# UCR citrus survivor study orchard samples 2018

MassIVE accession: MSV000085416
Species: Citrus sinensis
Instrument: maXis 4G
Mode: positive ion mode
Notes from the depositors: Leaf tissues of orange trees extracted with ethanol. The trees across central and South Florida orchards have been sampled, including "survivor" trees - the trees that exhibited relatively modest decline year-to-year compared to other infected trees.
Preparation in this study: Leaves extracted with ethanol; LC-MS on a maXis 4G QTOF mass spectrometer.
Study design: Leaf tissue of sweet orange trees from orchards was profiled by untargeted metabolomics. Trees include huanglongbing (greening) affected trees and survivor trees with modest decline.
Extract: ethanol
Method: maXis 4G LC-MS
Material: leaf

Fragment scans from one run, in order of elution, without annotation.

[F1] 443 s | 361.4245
| m/z | rel. int. |
|---|---|
| 148.0805 | 8 |
| 149.1010 | 5 |
| 165.1803 | 4 |
| 175.1320 | 6 |
| 185.1517 | 5 |
| 194.2306 | 5 |
| 199.0875 | 6 |
| 207.2468 | 5 |
| 219.1058 | 6 |
| 227.0685 | 4 |
| 229.2111 | 20 |
| 230.2079 | 6 |
| 231.2239 | 4 |
| 241.7527 | 4 |
| 243.1061 | 5 |
| 266.7109 | 7 |
| 279.1734 | 3 |
| 281.2331 | 3 |
| 282.2941 | 3 |
| 291.3468 | 3 |
| 304.2042 | 5 |
| 306.2613 | 4 |
| 319.3351 | 4 |
| 321.3042 | 4 |
| 323.3228 | 3 |
| 337.2527 | 3 |
| 350.8007 | 6 |
| 358.9216 | 2 |
| 359.2947 | 4 |
| 359.4176 | 11 |
| 361.4257 | 100 |

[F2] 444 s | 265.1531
| m/z | rel. int. |
|---|---|
| 78.9984 | 7 |
| 81.0933 | 7 |
| 91.0009 | 8 |
| 91.0787 | 23 |
| 95.1137 | 11 |
| 121.1321 | 21 |
| 122.1267 | 12 |
| 133.9590 | 10 |
| 134.1458 | 6 |
| 135.1512 | 12 |
| 137.1520 | 10 |
| 147.1553 | 5 |
| 155.1456 | 11 |
| 162.1736 | 3 |
| 172.1248 | 4 |
| 176.2003 | 7 |
| 177.0914 | 8 |
| 179.2278 | 10 |
| 185.0953 | 11 |
| 186.0976 | 10 |
| 187.1223 | 6 |
| 187.1894 | 7 |
| 205.2528 | 7 |
| 207.1131 | 9 |
| 211.0266 | 6 |
| 253.1533 | 8 |
| 260.0994 | 7 |
| 263.2692 | 13 |
| 263.3050 | 24 |
| 265.1529 | 100 |

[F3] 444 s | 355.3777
| m/z | rel. int. |
|---|---|
| 81.0914 | 15 |
| 83.1050 | 17 |
| 93.0920 | 15 |
| 95.1067 | 18 |
| 109.1295 | 18 |
| 119.1132 | 10 |
| 121.1316 | 13 |
| 123.1158 | 5 |
| 123.1472 | 13 |
| 133.1289 | 5 |
| 135.1534 | 13 |
| 137.0910 | 9 |
| 137.1691 | 9 |
| 147.0803 | 5 |
| 147.1572 | 7 |
| 161.1785 | 11 |
| 163.1935 | 11 |
| 165.2042 | 19 |
| 179.2218 | 7 |
| 203.1204 | 5 |
| 211.1523 | 5 |
| 229.1468 | 5 |
| 243.1430 | 9 |
| 245.2909 | 45 |
| 246.2936 | 12 |
| 256.1904 | 5 |
| 257.1542 | 6 |
| 263.3058 | 100 |
| 264.3086 | 9 |
| 278.7228 | 6 |
| 331.1366 | 12 |
| 333.2336 | 5 |
| 337.3631 | 46 |
| 338.3749 | 9 |
| 349.1655 | 8 |
| 352.4040 | 7 |

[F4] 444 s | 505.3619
| m/z | rel. int. |
|---|---|
| 124.9711 | 11 |
| 131.0350 | 4 |
| 136.9709 | 6 |
| 140.9881 | 5 |
| 171.0247 | 17 |
| 177.0211 | 4 |
| 179.0152 | 4 |
| 195.0545 | 5 |
| 197.0369 | 4 |
| 229.1471 | 10 |
| 245.0908 | 8 |
| 251.1366 | 17 |
| 259.1677 | 5 |
| 263.0846 | 5 |
| 263.1074 | 7 |
| 265.1521 | 6 |
| 269.1477 | 7 |
| 278.2154 | 8 |
| 281.1531 | 34 |
| 299.1677 | 7 |
| 311.1700 | 5 |
| 319.2709 | 6 |
| 325.3596 | 5 |
| 335.3418 | 8 |
| 339.2713 | 4 |
| 362.7851 | 4 |
| 363.2795 | 4 |
| 373.6927 | 5 |
| 392.2862 | 8 |
| 405.1328 | 4 |
| 449.3386 | 5 |
| 459.3192 | 6 |
| 461.3144 | 4 |
| 503.3431 | 5 |
| 503.4859 | 88 |
| 505.3613 | 100 |

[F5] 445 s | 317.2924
| m/z | rel. int. |
|---|---|
| 111.1456 | 7 |
| 118.9533 | 7 |
| 119.1166 | 7 |
| 126.0424 | 7 |
| 135.0798 | 6 |
| 135.1593 | 8 |
| 156.0778 | 8 |
| 160.1721 | 9 |
| 163.0876 | 13 |
| 163.1172 | 12 |
| 171.1193 | 6 |
| 177.0561 | 8 |
| 179.0855 | 8 |
| 181.1334 | 7 |
| 185.1041 | 11 |
| 189.1043 | 7 |
| 195.1581 | 7 |
| 203.9758 | 6 |
| 209.1745 | 12 |
| 215.1439 | 7 |
| 229.1124 | 12 |
| 229.1513 | 8 |
| 239.2036 | 6 |
| 241.1505 | 7 |
| 260.1899 | 8 |
| 263.1276 | 10 |
| 269.2272 | 8 |
| 274.1435 | 7 |
| 277.0206 | 8 |
| 279.1275 | 8 |
| 286.1405 | 7 |
| 288.1672 | 10 |
| 299.2341 | 6 |
| 301.1648 | 10 |
| 311.1489 | 6 |
| 317.2921 | 100 |

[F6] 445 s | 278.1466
| m/z | rel. int. |
|---|---|
| 80.9461 | 8 |
| 81.0685 | 7 |
| 93.0727 | 5 |
| 101.0064 | 7 |
| 108.9960 | 5 |
| 109.1021 | 8 |
| 114.0632 | 5 |
| 119.0803 | 4 |
| 126.0281 | 5 |
| 130.9995 | 17 |
| 134.0244 | 6 |
| 147.0299 | 11 |
| 149.0102 | 6 |
| 151.0432 | 4 |
| 152.9851 | 7 |
| 156.0370 | 14 |
| 165.0418 | 8 |
| 167.0218 | 5 |
| 177.0508 | 6 |
| 182.9989 | 5 |
| 190.0389 | 7 |
| 191.0251 | 5 |
| 191.1460 | 5 |
| 195.0359 | 5 |
| 200.9845 | 5 |
| 206.1185 | 5 |
| 213.0593 | 7 |
| 227.0261 | 4 |
| 229.0832 | 5 |
| 233.0311 | 8 |
| 254.1062 | 7 |
| 257.0496 | 5 |
| 266.0622 | 5 |
| 274.0857 | 6 |
| 275.0683 | 12 |
| 278.1467 | 100 |

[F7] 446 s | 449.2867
| m/z | rel. int. |
|---|---|
| 76.0744 | 2 |
| 95.0826 | 2 |
| 98.9842 | 2 |
| 111.0788 | 2 |
| 155.0877 | 2 |
| 159.0307 | 2 |
| 183.0437 | 3 |
| 191.0625 | 2 |
| 197.1126 | 2 |
| 216.1376 | 2 |
| 221.0772 | 2 |
| 223.0732 | 2 |
| 235.0774 | 2 |
| 238.1374 | 3 |
| 268.0107 | 2 |
| 282.1389 | 3 |
| 283.1681 | 3 |
| 323.2572 | 26 |
| 324.2676 | 6 |
| 333.0584 | 3 |
| 365.1451 | 2 |
| 365.1770 | 4 |
| 369.1564 | 2 |
| 380.2347 | 2 |
| 386.1089 | 3 |
| 390.1277 | 3 |
| 391.2292 | 2 |
| 399.2499 | 2 |
| 403.2338 | 3 |
| 415.1149 | 3 |
| 419.1780 | 4 |
| 420.2279 | 2 |
| 424.9283 | 2 |
| 437.1858 | 5 |
| 439.0962 | 2 |
| 449.2884 | 100 |

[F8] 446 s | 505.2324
| m/z | rel. int. |
|---|---|
| 124.9357 | 7 |
| 137.1315 | 5 |
| 149.1322 | 5 |
| 157.0194 | 4 |
| 158.9969 | 5 |
| 162.0572 | 7 |
| 170.9801 | 14 |
| 175.0332 | 7 |
| 182.9071 | 6 |
| 185.1231 | 5 |
| 202.0938 | 5 |
| 213.0510 | 9 |
| 229.0477 | 5 |
| 238.1375 | 7 |
| 244.0670 | 5 |
| 251.0734 | 33 |
| 252.2310 | 5 |
| 253.0435 | 5 |
| 259.0968 | 14 |
| 263.0324 | 8 |
| 265.0837 | 10 |
| 278.1460 | 9 |
| 281.0784 | 60 |
| 283.1146 | 5 |
| 286.0685 | 5 |
| 299.0889 | 6 |
| 301.0861 | 4 |
| 337.2107 | 13 |
| 392.1804 | 22 |
| 392.6827 | 8 |
| 459.1888 | 5 |
| 463.3459 | 5 |
| 501.2329 | 8 |
| 503.1980 | 9 |
| 503.3510 | 79 |
| 505.2329 | 100 |

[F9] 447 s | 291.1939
| m/z | rel. int. |
|---|---|
| 99.0772 | 4 |
| 111.0835 | 4 |
| 128.9922 | 4 |
| 137.0597 | 5 |
| 159.0448 | 4 |
| 179.0679 | 5 |
| 181.0657 | 5 |
| 183.0810 | 4 |
| 203.0716 | 7 |
| 217.0837 | 4 |
| 250.1113 | 6 |
| 250.7782 | 6 |
| 251.0681 | 100 |
| 251.1239 | 6 |
| 252.0692 | 9 |
| 253.0804 | 5 |
| 257.0615 | 5 |
| 266.0489 | 6 |
| 269.0770 | 16 |
| 272.0745 | 5 |
| 281.0694 | 5 |
| 291.1956 | 68 |

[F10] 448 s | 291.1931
| m/z | rel. int. |
|---|---|
| 109.1035 | 4 |
| 112.9897 | 4 |
| 131.0511 | 5 |
| 135.1146 | 5 |
| 161.0139 | 5 |
| 172.0447 | 5 |
| 176.0484 | 4 |
| 202.9861 | 5 |
| 214.0544 | 4 |
| 216.1774 | 4 |
| 251.0698 | 100 |
| 252.0674 | 11 |
| 267.0883 | 6 |
| 269.0788 | 26 |
| 270.1726 | 4 |
| 279.0804 | 8 |
| 289.0795 | 5 |
| 291.1945 | 28 |

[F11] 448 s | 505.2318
| m/z | rel. int. |
|---|---|
| 101.0561 | 4 |
| 127.0435 | 4 |
| 137.1341 | 6 |
| 163.1478 | 6 |
| 170.9784 | 32 |
| 195.0017 | 6 |
| 197.0052 | 4 |
| 215.0331 | 5 |
| 223.1823 | 5 |
| 229.0664 | 4 |
| 229.0903 | 5 |
| 230.0536 | 4 |
| 239.0344 | 5 |
| 245.0135 | 10 |
| 251.0639 | 36 |
| 251.2507 | 7 |
| 259.0956 | 23 |
| 260.1009 | 10 |
| 265.0798 | 13 |
| 269.0032 | 4 |
| 269.0787 | 13 |
| 275.1679 | 4 |
| 281.0749 | 36 |
| 284.0016 | 5 |
| 290.0885 | 5 |
| 318.9765 | 4 |
| 354.6969 | 7 |
| 394.7119 | 6 |
| 444.1037 | 5 |
| 451.1295 | 6 |
| 459.1860 | 6 |
| 459.2211 | 5 |
| 462.7094 | 4 |
| 503.2116 | 5 |
| 503.3570 | 100 |
| 505.2305 | 46 |

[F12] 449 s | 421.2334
| m/z | rel. int. |
|---|---|
| 109.1024 | 4 |
| 146.9807 | 16 |
| 149.0122 | 6 |
| 179.1431 | 9 |
| 183.0440 | 4 |
| 193.1169 | 3 |
| 195.0952 | 3 |
| 203.0401 | 5 |
| 221.0540 | 3 |
| 230.0896 | 3 |
| 259.1061 | 3 |
| 260.0623 | 4 |
| 297.2332 | 4 |
| 303.2638 | 3 |
| 312.0172 | 3 |
| 321.1446 | 15 |
| 325.1518 | 3 |
| 325.1991 | 3 |
| 331.2590 | 8 |
| 332.2621 | 3 |
| 333.0671 | 3 |
| 335.1924 | 3 |
| 349.1826 | 3 |
| 349.2739 | 4 |
| 371.0912 | 3 |
| 388.0860 | 3 |
| 389.0842 | 11 |
| 390.0879 | 3 |
| 401.1325 | 5 |
| 419.0852 | 4 |
| 419.1388 | 5 |
| 419.2099 | 7 |
| 419.2645 | 3 |
| 419.6819 | 3 |
| 419.7273 | 3 |
| 421.2355 | 100 |

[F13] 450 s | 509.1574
| m/z | rel. int. |
|---|---|
| 102.0890 | 7 |
| 120.9642 | 8 |
| 123.1141 | 7 |
| 127.1137 | 9 |
| 147.0795 | 10 |
| 150.9482 | 7 |
| 166.0954 | 7 |
| 172.9551 | 7 |
| 176.9913 | 23 |
| 195.0021 | 16 |
| 221.0335 | 8 |
| 251.0697 | 51 |
| 252.0718 | 23 |
| 259.1010 | 8 |
| 265.0828 | 46 |
| 269.0810 | 18 |
| 272.2066 | 8 |
| 281.0360 | 9 |
| 281.0816 | 100 |
| 282.0838 | 25 |
| 283.0829 | 10 |
| 287.0707 | 7 |
| 289.0373 | 7 |
| 292.1060 | 7 |
| 299.0829 | 12 |
| 312.2864 | 31 |
| 313.2676 | 9 |
| 336.2549 | 8 |
| 352.1988 | 9 |
| 360.9342 | 8 |
| 363.1107 | 7 |
| 413.2286 | 10 |
| 421.6891 | 10 |
| 460.1874 | 8 |
| 506.2299 | 16 |
| 507.2682 | 91 |

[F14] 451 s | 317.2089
| m/z | rel. int. |
|---|---|
| 93.0662 | 8 |
| 95.0504 | 7 |
| 99.9896 | 7 |
| 107.0846 | 7 |
| 120.0888 | 9 |
| 135.0837 | 6 |
| 161.0965 | 10 |
| 163.0795 | 7 |
| 169.0713 | 7 |
| 181.1195 | 5 |
| 191.1031 | 8 |
| 194.9114 | 6 |
| 195.0979 | 6 |
| 201.0534 | 6 |
| 204.0202 | 5 |
| 210.9661 | 5 |
| 223.1151 | 7 |
| 237.0446 | 7 |
| 244.0586 | 6 |
| 257.1523 | 8 |
| 258.9417 | 6 |
| 259.0909 | 5 |
| 261.2047 | 6 |
| 266.1800 | 8 |
| 269.1396 | 14 |
| 273.0869 | 7 |
| 284.0645 | 7 |
| 286.0699 | 5 |
| 287.0702 | 9 |
| 302.0120 | 7 |
| 305.8545 | 2 |
| 307.0273 | 5 |
| 308.1096 | 4 |
| 315.0939 | 4 |
| 315.3412 | 6 |
| 317.2115 | 100 |

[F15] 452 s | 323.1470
| m/z | rel. int. |
|---|---|
| 98.0593 | 2 |
| 99.0794 | 2 |
| 105.0723 | 2 |
| 111.0819 | 2 |
| 123.0779 | 2 |
| 125.0324 | 3 |
| 135.1195 | 2 |
| 163.1458 | 3 |
| 167.1419 | 2 |
| 174.1332 | 2 |
| 175.0409 | 3 |
| 175.1194 | 3 |
| 182.0301 | 2 |
| 213.0487 | 2 |
| 215.0996 | 2 |
| 218.9403 | 2 |
| 237.1182 | 3 |
| 238.0945 | 2 |
| 241.0477 | 4 |
| 245.1007 | 2 |
| 263.2333 | 2 |
| 265.0676 | 3 |
| 269.1217 | 2 |
| 281.0442 | 2 |
| 281.0820 | 23 |
| 283.1460 | 2 |
| 290.0800 | 7 |
| 294.0757 | 3 |
| 296.1589 | 3 |
| 299.0853 | 5 |
| 300.0987 | 4 |
| 311.0941 | 2 |
| 314.0092 | 2 |
| 321.1571 | 3 |
| 321.2508 | 3 |
| 323.1479 | 100 |

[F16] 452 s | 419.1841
| m/z | rel. int. |
|---|---|
| 93.0695 | 4 |
| 97.0661 | 4 |
| 120.0859 | 4 |
| 120.9586 | 5 |
| 133.0962 | 5 |
| 136.9217 | 3 |
| 153.0683 | 5 |
| 156.8875 | 3 |
| 172.0532 | 5 |
| 177.0583 | 5 |
| 190.9611 | 4 |
| 206.9304 | 5 |
| 228.0456 | 5 |
| 229.0865 | 4 |
| 229.1178 | 4 |
| 244.0377 | 5 |
| 247.0549 | 4 |
| 251.0836 | 3 |
| 253.0770 | 4 |
| 259.0628 | 7 |
| 271.2166 | 3 |
| 294.9558 | 4 |
| 317.0640 | 4 |
| 328.0592 | 6 |
| 344.0833 | 4 |
| 347.1913 | 5 |
| 350.0686 | 3 |
| 359.0740 | 3 |
| 374.3013 | 4 |
| 377.1946 | 4 |
| 389.2141 | 7 |
| 400.2525 | 5 |
| 401.1241 | 8 |
| 401.2303 | 4 |
| 417.2924 | 4 |
| 419.1867 | 100 |

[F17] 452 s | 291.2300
| m/z | rel. int. |
|---|---|
| 85.0407 | 3 |
| 88.1052 | 3 |
| 98.9771 | 4 |
| 121.0631 | 4 |
| 141.0741 | 5 |
| 155.0822 | 3 |
| 166.9385 | 4 |
| 172.0399 | 5 |
| 185.0627 | 4 |
| 189.0896 | 4 |
| 204.0440 | 8 |
| 204.1032 | 4 |
| 229.0866 | 5 |
| 235.0968 | 3 |
| 245.1044 | 3 |
| 247.0966 | 4 |
| 249.0587 | 4 |
| 251.0704 | 72 |
| 252.0836 | 4 |
| 260.0581 | 4 |
| 269.0545 | 4 |
| 269.0820 | 20 |
| 272.0786 | 9 |
| 276.0780 | 5 |
| 277.0801 | 7 |
| 279.0212 | 5 |
| 280.0834 | 6 |
| 281.0808 | 4 |
| 284.0744 | 4 |
| 291.2300 | 100 |

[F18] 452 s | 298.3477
| m/z | rel. int. |
|---|---|
| 95.0510 | 4 |
| 107.0875 | 3 |
| 117.0724 | 3 |
| 130.0105 | 3 |
| 131.0488 | 3 |
| 135.1189 | 15 |
| 148.1169 | 3 |
| 159.1942 | 3 |
| 162.9831 | 3 |
| 163.0391 | 8 |
| 167.0209 | 4 |
| 175.0393 | 21 |
| 176.0396 | 4 |
| 181.1204 | 5 |
| 187.9270 | 3 |
| 192.0776 | 4 |
| 226.0642 | 3 |
| 227.1245 | 4 |
| 231.1002 | 23 |
| 239.2356 | 4 |
| 241.0786 | 3 |
| 243.0947 | 5 |
| 252.2371 | 4 |
| 257.0612 | 7 |
| 261.9645 | 3 |
| 262.2251 | 5 |
| 263.0342 | 4 |
| 267.1765 | 4 |
| 269.1605 | 5 |
| 274.0564 | 8 |
| 274.0877 | 6 |
| 276.0881 | 5 |
| 279.2397 | 5 |
| 283.0967 | 7 |
| 288.0871 | 4 |
| 298.3484 | 100 |

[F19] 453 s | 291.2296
| m/z | rel. int. |
|---|---|
| 93.0676 | 5 |
| 120.9831 | 11 |
| 130.9466 | 4 |
| 133.0872 | 9 |
| 159.0828 | 6 |
| 163.0718 | 7 |
| 171.0735 | 5 |
| 175.0407 | 9 |
| 176.0386 | 5 |
| 181.0873 | 6 |
| 187.0457 | 6 |
| 196.9514 | 7 |
| 200.9832 | 6 |
| 205.1611 | 8 |
| 206.1976 | 5 |
| 215.0157 | 5 |
| 215.0696 | 4 |
| 229.0895 | 4 |
| 232.0594 | 6 |
| 239.0790 | 14 |
| 243.9881 | 8 |
| 245.0930 | 6 |
| 251.0676 | 100 |
| 251.9974 | 8 |
| 252.0749 | 14 |
| 253.0700 | 5 |
| 259.0584 | 8 |
| 268.0688 | 5 |
| 269.0238 | 5 |
| 269.0773 | 22 |
| 272.1351 | 6 |
| 275.0697 | 21 |
| 277.0910 | 8 |
| 278.1595 | 5 |
| 284.9429 | 5 |
| 291.2298 | 75 |

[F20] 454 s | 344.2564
| m/z | rel. int. |
|---|---|
| 81.0326 | 11 |
| 95.0868 | 7 |
| 97.0703 | 7 |
| 99.9702 | 7 |
| 105.0311 | 11 |
| 121.1023 | 7 |
| 125.0571 | 29 |
| 136.0499 | 11 |
| 147.0698 | 7 |
| 152.1483 | 7 |
| 160.9030 | 6 |
| 167.9933 | 6 |
| 168.0402 | 5 |
| 172.0515 | 10 |
| 177.9763 | 6 |
| 188.1666 | 9 |
| 193.0506 | 13 |
| 228.0344 | 10 |
| 243.1782 | 33 |
| 245.0876 | 12 |
| 248.0008 | 4 |
| 252.2390 | 6 |
| 257.0890 | 7 |
| 266.1446 | 7 |
| 277.0670 | 7 |
| 281.0200 | 10 |
| 282.0813 | 7 |
| 291.1045 | 10 |
| 302.2235 | 8 |
| 323.0806 | 7 |
| 327.1927 | 5 |
| 327.2173 | 8 |
| 339.0271 | 7 |
| 344.2523 | 100 |

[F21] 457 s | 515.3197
| m/z | rel. int. |
|---|---|
| 81.0689 | 4 |
| 107.9658 | 2 |
| 123.0376 | 2 |
| 133.0650 | 3 |
| 136.1180 | 2 |
| 137.0930 | 2 |
| 137.1319 | 4 |
| 181.0913 | 3 |
| 183.0684 | 3 |
| 197.0749 | 2 |
| 199.0783 | 2 |
| 224.1017 | 2 |
| 229.0883 | 2 |
| 255.1235 | 2 |
| 259.0958 | 7 |
| 260.0923 | 2 |
| 268.0526 | 2 |
| 279.1068 | 2 |
| 281.2299 | 2 |
| 285.0412 | 2 |
| 293.1293 | 2 |
| 295.1122 | 2 |
| 340.2834 | 4 |
| 355.0635 | 2 |
| 386.1244 | 2 |
| 394.1213 | 2 |
| 397.0589 | 2 |
| 411.1028 | 2 |
| 447.1032 | 2 |
| 459.0644 | 3 |
| 463.2214 | 2 |
| 467.7516 | 2 |
| 494.1514 | 3 |
| 497.2913 | 2 |
| 513.2429 | 5 |
| 515.3168 | 100 |

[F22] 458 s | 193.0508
| m/z | rel. int. |
|---|---|
| 122.0365 | 3 |
| 127.0552 | 2 |
| 129.0667 | 7 |
| 133.0327 | 10 |
| 134.0226 | 3 |
| 135.0406 | 5 |
| 137.0603 | 7 |
| 143.0269 | 5 |
| 146.9725 | 4 |
| 152.0310 | 5 |
| 157.0666 | 6 |
| 159.1481 | 3 |
| 161.0375 | 21 |
| 166.0428 | 6 |
| 170.0388 | 11 |
| 177.1323 | 4 |
| 178.0257 | 18 |
| 179.0341 | 3 |
| 182.0477 | 5 |
| 184.0524 | 14 |
| 184.0891 | 3 |
| 193.0495 | 100 |

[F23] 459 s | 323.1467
| m/z | rel. int. |
|---|---|
| 86.9589 | 4 |
| 111.0814 | 3 |
| 132.9872 | 3 |
| 147.0403 | 3 |
| 173.0561 | 4 |
| 175.1500 | 4 |
| 182.1269 | 3 |
| 183.1152 | 3 |
| 189.0474 | 4 |
| 201.0611 | 5 |
| 203.0343 | 3 |
| 210.0636 | 4 |
| 211.0727 | 7 |
| 213.0546 | 3 |
| 224.0973 | 4 |
| 225.0898 | 3 |
| 238.9687 | 4 |
| 239.0692 | 7 |
| 241.0475 | 5 |
| 255.0668 | 11 |
| 270.0879 | 4 |
| 271.0969 | 6 |
| 272.0629 | 3 |
| 281.0789 | 40 |
| 282.0936 | 4 |
| 283.8899 | 3 |
| 297.1039 | 6 |
| 299.1030 | 6 |
| 305.2722 | 5 |
| 305.7823 | 3 |
| 307.2446 | 4 |
| 309.0785 | 3 |
| 321.1448 | 7 |
| 321.1780 | 3 |
| 321.2725 | 4 |
| 323.1474 | 100 |

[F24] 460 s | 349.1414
| m/z | rel. int. |
|---|---|
| 99.0800 | 5 |
| 118.9379 | 5 |
| 132.0502 | 8 |
| 163.0038 | 8 |
| 179.1391 | 4 |
| 195.1327 | 6 |
| 215.0331 | 6 |
| 229.0855 | 22 |
| 233.1181 | 6 |
| 239.7503 | 3 |
| 249.0427 | 4 |
| 257.9913 | 6 |
| 267.0344 | 7 |
| 270.9759 | 5 |
| 277.1099 | 8 |
| 286.0487 | 6 |
| 291.1550 | 4 |
| 306.9401 | 4 |
| 327.1108 | 7 |
| 335.0724 | 5 |
| 349.1440 | 100 |

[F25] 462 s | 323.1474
| m/z | rel. int. |
|---|---|
| 76.9728 | 5 |
| 107.0380 | 5 |
| 121.0252 | 5 |
| 131.0051 | 5 |
| 131.0457 | 4 |
| 142.0726 | 4 |
| 145.0649 | 5 |
| 148.0307 | 5 |
| 152.0624 | 4 |
| 154.9760 | 5 |
| 155.0857 | 7 |
| 156.0849 | 7 |
| 172.9471 | 4 |
| 175.0401 | 9 |
| 176.8035 | 5 |
| 183.0836 | 5 |
| 187.0403 | 5 |
| 213.0559 | 7 |
| 213.0872 | 5 |
| 219.1709 | 4 |
| 230.0917 | 6 |
| 239.0729 | 27 |
| 241.0482 | 6 |
| 243.1031 | 5 |
| 253.0895 | 5 |
| 255.0600 | 5 |
| 265.0775 | 4 |
| 273.0789 | 6 |
| 281.0133 | 5 |
| 281.0782 | 21 |
| 282.0828 | 10 |
| 290.0833 | 4 |
| 297.1065 | 6 |
| 321.2094 | 4 |
| 321.2368 | 4 |
| 323.1467 | 100 |

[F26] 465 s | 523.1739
| m/z | rel. int. |
|---|---|
| 82.0681 | 11 |
| 135.1241 | 9 |
| 137.0950 | 8 |
| 193.0839 | 8 |
| 203.0583 | 8 |
| 233.0992 | 8 |
| 243.0677 | 10 |
| 263.1958 | 8 |
| 265.0812 | 100 |
| 266.0855 | 29 |
| 267.1024 | 33 |
| 277.0757 | 9 |
| 281.0824 | 62 |
| 282.0793 | 18 |
| 299.0964 | 20 |
| 313.0399 | 8 |
| 315.1070 | 8 |
| 327.2128 | 8 |
| 331.3022 | 11 |
| 336.9700 | 8 |
| 337.1960 | 8 |
| 337.8753 | 13 |
| 341.0274 | 8 |
| 367.1430 | 9 |
| 368.1293 | 12 |
| 373.1328 | 8 |
| 387.1125 | 13 |
| 390.1199 | 10 |
| 406.1782 | 8 |
| 409.7383 | 8 |
| 426.6975 | 13 |
| 430.2885 | 8 |
| 454.3405 | 9 |
| 475.2166 | 9 |
| 481.3339 | 16 |
| 483.3736 | 8 |

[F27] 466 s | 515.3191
| m/z | rel. int. |
|---|---|
| 93.0719 | 5 |
| 95.0869 | 6 |
| 130.9642 | 4 |
| 156.0452 | 4 |
| 171.0793 | 4 |
| 175.0849 | 5 |
| 175.1070 | 4 |
| 203.0200 | 5 |
| 215.0600 | 4 |
| 229.0917 | 8 |
| 232.1027 | 5 |
| 240.2361 | 4 |
| 243.2139 | 5 |
| 244.1001 | 5 |
| 259.0936 | 17 |
| 268.1049 | 5 |
| 271.0880 | 7 |
| 272.1064 | 4 |
| 303.0552 | 9 |
| 308.0983 | 4 |
| 340.2888 | 6 |
| 385.0641 | 4 |
| 392.1044 | 5 |
| 395.1038 | 4 |
| 419.1845 | 4 |
| 449.5129 | 5 |
| 453.1524 | 5 |
| 454.5310 | 6 |
| 458.2173 | 4 |
| 461.0797 | 7 |
| 472.1158 | 5 |
| 481.3463 | 4 |
| 496.0922 | 4 |
| 498.2237 | 5 |
| 512.5056 | 5 |
| 515.3160 | 100 |

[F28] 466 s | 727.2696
| m/z | rel. int. |
|---|---|
| 108.0919 | 12 |
| 146.1059 | 11 |
| 183.0518 | 11 |
| 184.0682 | 11 |
| 244.8316 | 11 |
| 249.0729 | 10 |
| 251.0637 | 10 |
| 263.0486 | 17 |
| 279.1291 | 14 |
| 315.0013 | 11 |
| 319.1254 | 10 |
| 321.0636 | 10 |
| 337.1437 | 33 |
| 339.0801 | 12 |
| 385.1208 | 22 |
| 404.1892 | 18 |
| 405.1711 | 11 |
| 412.1214 | 10 |
| 425.1087 | 10 |
| 431.1383 | 11 |
| 453.2815 | 11 |
| 473.1923 | 28 |
| 477.1420 | 10 |
| 501.1829 | 17 |
| 520.2791 | 11 |
| 530.1550 | 25 |
| 573.1725 | 12 |
| 576.1698 | 13 |
| 597.4806 | 36 |
| 598.4804 | 12 |
| 599.4863 | 11 |
| 600.4997 | 13 |
| 622.1586 | 12 |
| 668.8461 | 11 |
| 725.5084 | 13 |
| 727.2759 | 100 |

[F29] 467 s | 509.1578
| m/z | rel. int. |
|---|---|
| 251.0654 | 36 |
| 252.0704 | 6 |
| 265.0836 | 31 |
| 266.0923 | 5 |
| 269.0820 | 9 |
| 281.0799 | 100 |
| 282.0811 | 24 |
| 299.0907 | 28 |
| 339.2894 | 6 |
| 507.1766 | 6 |

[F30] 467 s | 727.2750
| m/z | rel. int. |
|---|---|
| 81.0685 | 7 |
| 109.0994 | 9 |
| 121.1035 | 11 |
| 180.8976 | 9 |
| 214.0322 | 6 |
| 216.1138 | 8 |
| 267.0926 | 7 |
| 269.0720 | 7 |
| 305.1336 | 7 |
| 314.0371 | 8 |
| 318.2190 | 7 |
| 334.0838 | 10 |
| 335.6624 | 7 |
| 336.9361 | 6 |
| 337.1443 | 16 |
| 371.0977 | 8 |
| 399.0145 | 7 |
| 405.0005 | 6 |
| 405.1592 | 9 |
| 412.1105 | 10 |
| 415.1891 | 7 |
| 450.2280 | 7 |
| 485.0764 | 7 |
| 516.1411 | 11 |
| 534.2441 | 7 |
| 539.1974 | 7 |
| 580.0114 | 7 |
| 597.4866 | 14 |
| 598.4945 | 21 |
| 599.4935 | 8 |
| 669.1821 | 7 |
| 688.3514 | 7 |
| 705.2292 | 6 |
| 723.5011 | 12 |
| 725.2458 | 12 |
| 727.2708 | 100 |

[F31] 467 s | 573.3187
| m/z | rel. int. |
|---|---|
| 81.0294 | 25 |
| 82.0363 | 14 |
| 133.0965 | 11 |
| 141.0199 | 9 |
| 161.0955 | 9 |
| 161.1292 | 9 |
| 163.1503 | 11 |
| 169.0135 | 12 |
| 180.1418 | 10 |
| 227.0311 | 10 |
| 237.1129 | 9 |
| 243.1777 | 42 |
| 244.1740 | 11 |
| 245.1162 | 13 |
| 245.2295 | 12 |
| 251.0831 | 18 |
| 251.2050 | 9 |
| 261.1820 | 11 |
| 285.1718 | 10 |
| 286.0646 | 12 |
| 317.2170 | 10 |
| 337.1454 | 9 |
| 343.0269 | 9 |
| 345.2403 | 100 |
| 346.2438 | 22 |
| 349.1447 | 49 |
| 358.9685 | 9 |
| 369.1155 | 10 |
| 389.0237 | 11 |
| 455.0966 | 13 |
| 463.2165 | 10 |
| 464.0085 | 10 |
| 469.6921 | 11 |
| 484.1995 | 10 |
| 526.2018 | 11 |
| 554.1041 | 12 |

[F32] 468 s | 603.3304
| m/z | rel. int. |
|---|---|
| 81.0308 | 21 |
| 81.0685 | 11 |
| 119.0851 | 10 |
| 125.0581 | 20 |
| 143.0903 | 11 |
| 152.0558 | 11 |
| 181.1221 | 10 |
| 183.0944 | 11 |
| 238.0594 | 10 |
| 240.1354 | 13 |
| 243.1728 | 37 |
| 251.0734 | 10 |
| 259.0756 | 12 |
| 260.0115 | 11 |
| 261.1816 | 11 |
| 267.0355 | 12 |
| 267.0636 | 17 |
| 281.9377 | 14 |
| 309.1262 | 10 |
| 311.2159 | 12 |
| 343.2412 | 12 |
| 345.1937 | 18 |
| 345.2399 | 100 |
| 346.2412 | 13 |
| 349.1427 | 77 |
| 350.1388 | 18 |
| 364.2219 | 13 |
| 365.0739 | 10 |
| 367.2747 | 11 |
| 371.1115 | 11 |
| 383.0649 | 12 |
| 443.1142 | 11 |
| 476.1386 | 22 |
| 478.9619 | 11 |
| 600.4144 | 16 |
| 601.2941 | 20 |

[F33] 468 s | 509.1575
| m/z | rel. int. |
|---|---|
| 83.0509 | 6 |
| 104.0764 | 6 |
| 131.0006 | 6 |
| 153.0185 | 6 |
| 153.0520 | 5 |
| 195.1256 | 8 |
| 196.0872 | 5 |
| 251.0685 | 65 |
| 252.0726 | 11 |
| 258.9768 | 5 |
| 263.0699 | 9 |
| 264.9259 | 6 |
| 265.0842 | 27 |
| 266.0650 | 6 |
| 267.0753 | 6 |
| 279.0949 | 5 |
| 280.1378 | 6 |
| 281.0776 | 100 |
| 282.0825 | 7 |
| 283.1471 | 5 |
| 284.0855 | 5 |
| 285.1068 | 6 |
| 299.0898 | 8 |
| 310.0770 | 6 |
| 314.1312 | 5 |
| 343.0739 | 6 |
| 353.1809 | 7 |
| 355.1808 | 6 |
| 376.0890 | 6 |
| 397.1663 | 6 |
| 435.2177 | 6 |
| 449.2152 | 6 |
| 491.0446 | 5 |
| 493.1366 | 7 |
| 507.1882 | 6 |
| 507.3058 | 9 |

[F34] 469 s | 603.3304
| m/z | rel. int. |
|---|---|
| 135.1139 | 23 |
| 179.0632 | 19 |
| 192.0370 | 15 |
| 221.1160 | 23 |
| 222.1508 | 15 |
| 229.0947 | 32 |
| 230.0844 | 20 |
| 233.1521 | 46 |
| 243.1811 | 28 |
| 244.1759 | 24 |
| 247.1533 | 19 |
| 251.0745 | 21 |
| 258.0668 | 29 |
| 271.0880 | 17 |
| 281.0824 | 46 |
| 282.0712 | 31 |
| 284.0771 | 16 |
| 290.0760 | 15 |
| 297.0460 | 15 |
| 299.0905 | 16 |
| 310.9660 | 20 |
| 325.1448 | 16 |
| 343.2220 | 20 |
| 345.2425 | 100 |
| 346.2487 | 52 |
| 349.1411 | 97 |
| 350.1415 | 26 |
| 373.2040 | 24 |
| 375.2000 | 16 |
| 379.2085 | 16 |
| 382.1058 | 15 |
| 386.1078 | 18 |
| 467.2113 | 18 |
| 482.1116 | 18 |
| 600.4230 | 45 |
| 601.4317 | 17 |

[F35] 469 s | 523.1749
| m/z | rel. int. |
|---|---|
| 97.0263 | 13 |
| 140.0679 | 10 |
| 141.0207 | 12 |
| 142.9925 | 18 |
| 145.0000 | 12 |
| 152.9972 | 16 |
| 181.0134 | 13 |
| 182.9743 | 15 |
| 201.1333 | 15 |
| 207.1406 | 11 |
| 211.0751 | 12 |
| 217.1069 | 16 |
| 217.1918 | 14 |
| 227.2007 | 10 |
| 229.8532 | 11 |
| 235.1482 | 15 |
| 251.0848 | 11 |
| 259.0924 | 12 |
| 265.0829 | 100 |
| 266.0829 | 18 |
| 267.0972 | 63 |
| 269.0746 | 11 |
| 269.1477 | 13 |
| 281.0779 | 58 |
| 281.3099 | 11 |
| 282.0739 | 14 |
| 285.0431 | 14 |
| 295.1698 | 19 |
| 309.0683 | 13 |
| 315.0634 | 14 |
| 348.0237 | 12 |
| 373.1047 | 14 |
| 392.0592 | 12 |
| 485.3400 | 12 |
| 489.1806 | 19 |
| 511.2479 | 11 |

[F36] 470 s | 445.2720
| m/z | rel. int. |
|---|---|
| 98.9847 | 17 |
| 148.9962 | 10 |
| 155.0107 | 18 |
| 183.0428 | 100 |
| 184.0448 | 6 |
| 263.2335 | 6 |
| 299.2569 | 6 |
| 442.1988 | 4 |
| 443.2954 | 16 |

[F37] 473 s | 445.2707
| m/z | rel. int. |
|---|---|
| 98.9829 | 13 |
| 155.0101 | 48 |
| 156.0114 | 5 |
| 183.0407 | 100 |
| 184.0461 | 4 |

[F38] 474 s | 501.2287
| m/z | rel. int. |
|---|---|
| 79.0440 | 3 |
| 118.9176 | 9 |
| 136.9300 | 21 |
| 141.1056 | 4 |
| 154.9408 | 6 |
| 164.9629 | 34 |
| 182.9723 | 17 |
| 183.9803 | 4 |
| 190.9615 | 4 |
| 192.9571 | 7 |
| 200.9839 | 31 |
| 206.9721 | 4 |
| 218.9945 | 13 |
| 220.9923 | 3 |
| 238.9990 | 7 |
| 240.0017 | 4 |
| 243.0976 | 5 |
| 244.1854 | 3 |
| 257.0095 | 8 |
| 259.0974 | 6 |
| 281.0754 | 4 |
| 300.8798 | 4 |
| 319.1959 | 10 |
| 337.2042 | 23 |
| 338.2249 | 8 |
| 355.2179 | 5 |
| 356.2156 | 3 |
| 427.1907 | 5 |
| 445.2029 | 4 |
| 463.2156 | 3 |
| 471.7418 | 3 |
| 473.1968 | 29 |
| 474.2051 | 9 |
| 483.2198 | 7 |
| 499.3664 | 4 |
| 501.2299 | 100 |

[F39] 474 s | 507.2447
| m/z | rel. int. |
|---|---|
| 84.0879 | 1 |
| 124.9378 | 10 |
| 168.9508 | 1 |
| 170.9789 | 22 |
| 180.9626 | 2 |
| 182.0880 | 1 |
| 196.9801 | 3 |
| 198.9748 | 5 |
| 205.0250 | 3 |
| 214.9869 | 2 |
| 216.9849 | 2 |
| 227.0070 | 9 |
| 235.1301 | 1 |
| 245.0161 | 4 |
| 245.1864 | 2 |
| 251.0639 | 3 |
| 259.1119 | 2 |
| 263.0262 | 9 |
| 265.0821 | 2 |
| 269.0736 | 3 |
| 277.1608 | 1 |
| 281.0784 | 11 |
| 299.0872 | 4 |
| 325.2015 | 5 |
| 338.2053 | 1 |
| 346.2382 | 2 |
| 403.1390 | 1 |
| 432.7100 | 1 |
| 433.2041 | 1 |
| 434.2152 | 2 |
| 461.1923 | 2 |
| 462.2018 | 2 |
| 482.2192 | 1 |
| 487.3639 | 2 |
| 504.2326 | 1 |
| 507.2453 | 100 |

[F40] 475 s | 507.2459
| m/z | rel. int. |
|---|---|
| 81.0695 | 2 |
| 123.0409 | 3 |
| 124.9364 | 11 |
| 170.9800 | 15 |
| 171.9863 | 2 |
| 196.9781 | 2 |
| 199.9805 | 2 |
| 204.9714 | 2 |
| 214.9890 | 2 |
| 216.9861 | 6 |
| 227.0026 | 3 |
| 235.0023 | 2 |
| 245.0164 | 7 |
| 251.0684 | 11 |
| 252.1590 | 2 |
| 259.0962 | 2 |
| 263.0280 | 9 |
| 265.0512 | 3 |
| 265.0805 | 5 |
| 265.1110 | 2 |
| 266.0852 | 3 |
| 269.0767 | 3 |
| 281.0835 | 20 |
| 282.0779 | 2 |
| 285.1246 | 2 |
| 299.0901 | 2 |
| 325.2021 | 3 |
| 337.2378 | 2 |
| 337.2935 | 2 |
| 369.1223 | 2 |
| 461.2147 | 4 |
| 462.2045 | 2 |
| 485.2340 | 2 |
| 488.1307 | 2 |
| 505.2307 | 2 |
| 507.2465 | 100 |
